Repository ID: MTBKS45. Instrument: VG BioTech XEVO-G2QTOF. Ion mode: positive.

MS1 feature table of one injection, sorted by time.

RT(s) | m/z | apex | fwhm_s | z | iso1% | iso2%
772 | 270.886 | 5.4e2 | 1 | - | - | -
772 | 146.980 | 5.3e2 | 2 | - | - | -
772 | 127.970 | 4.3e2 | 3 | - | - | -
772 | 183.961 | 4.6e2 | 1 | - | - | -
772 | 142.959 | 4.2e2 | 2 | - | - | -
772 | 201.007 | 3.8e2 | 2 | - | - | -
772 | 184.960 | 6.0e2 | 1 | - | - | -
772 | 200.972 | 4.0e2 | 1 | - | - | -
773 | 275.885 | 4.1e2 | 1 | - | - | -
773 | 271.890 | 4.0e2 | 1 | - | - | -
773 | 494.817 | 3.8e2 | 1 | - | - | -
773 | 131.968 | 3.9e2 | 1 | - | - | -
773 | 181.991 | 3.6e2 | 1 | - | - | -
773 | 114.969 | 5.5e2 | 3 | - | - | -
773 | 185.990 | 3.6e2 | 1 | - | - | -
773 | 168.483 | 3.9e2 | 1 | - | - | -
773 | 144.980 | 5.4e2 | 1 | - | - | -
773 | 300.897 | 7.7e2 | 3 | - | - | -
773 | 146.976 | 5.6e2 | 2 | - | - | -
773 | 109.525 | 5.3e2 | 1 | - | - | -
773 | 160.966 | 4.5e2 | 1 | - | - | -
773 | 247.944 | 3.4e2 | 1 | - | - | -
774 | 148.473 | 7.2e2 | 1 | - | - | -
774 | 112.955 | 5.4e2 | 4 | - | - | -
774 | 145.985 | 5.0e2 | 2 | - | - | -
774 | 301.890 | 4.3e2 | 1 | - | - | -
774 | 111.969 | 4.4e2 | 4 | - | - | -
774 | 453.782 | 4.1e2 | 2 | - | - | -
774 | 254.918 | 7.6e2 | 1 | - | - | -
774 | 494.813 | 5.2e2 | 1 | - | - | -
774 | 227.984 | 4.6e2 | 2 | - | - | -
774 | 148.973 | 4.3e2 | 2 | - | - | -
774 | 206.436 | 3.9e2 | 2 | - | - | -
774 | 153.011 | 7.2e2 | 4 | - | - | -
774 | 170.981 | 4.3e2 | 1 | - | - | -
774 | 163.989 | 3.4e2 | 2 | - | - | -
774 | 126.954 | 4.0e2 | 1 | - | - | -
774 | 140.954 | 3.4e2 | 2 | - | - | -
774 | 155.974 | 4.4e2 | 2 | - | - | -
774 | 293.857 | 4.2e2 | 2 | - | - | -
